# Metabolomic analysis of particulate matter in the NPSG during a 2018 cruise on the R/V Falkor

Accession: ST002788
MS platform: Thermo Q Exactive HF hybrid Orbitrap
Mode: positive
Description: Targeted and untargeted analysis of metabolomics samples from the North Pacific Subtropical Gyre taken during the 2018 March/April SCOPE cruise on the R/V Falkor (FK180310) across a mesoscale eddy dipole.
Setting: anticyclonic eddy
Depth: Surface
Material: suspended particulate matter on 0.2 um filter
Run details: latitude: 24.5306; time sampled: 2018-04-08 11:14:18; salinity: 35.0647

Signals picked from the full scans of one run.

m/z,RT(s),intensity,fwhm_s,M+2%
184.097,137,6.5e4,83,-
164.107,137,6.4e4,33,-
183.029,137,6.0e4,22,-
241.004,137,5.7e4,21,-
175.087,137,5.2e4,7,-
157.170,137,4.4e4,8,-
96.045,137,4.3e4,9,-
82.538,138,6.0e4,54,-
111.067,138,5.2e4,7,-
295.153,138,4.8e4,14,-
120.973,139,6.6e4,34,-
60.065,140,5.8e4,65,-
314.185,142,9.9e4,24,-
212.136,142,6.1e4,8,-
192.096,142,5.3e4,13,-
79.022,143,1.5e5,22,-
83.086,143,6.0e4,84,-
393.232,144,4.7e4,6,-
402.249,145,6.0e4,22,-
258.170,145,5.9e4,6,-
186.944,145,5.7e4,29,-
394.208,145,5.1e4,5,-
135.097,146,6.1e4,12,-
71.050,146,6.1e4,28,-
169.069,146,5.1e4,21,-
369.228,146,5.0e4,6,-
277.199,146,4.5e4,8,-
88.051,147,4.9e4,12,-
362.181,148,6.6e4,109,-
345.191,148,6.1e4,6,-
398.239,148,5.2e4,5,-
420.224,148,5.1e4,7,-
313.996,148,5.0e4,11,-
107.050,148,4.9e4,17,-
313.045,149,7.3e4,71,-
138.100,149,6.8e4,17,-
369.189,149,5.7e4,29,-
406.208,149,5.6e4,6,-
310.311,149,5.4e4,24,-
268.155,149,5.0e4,51,-
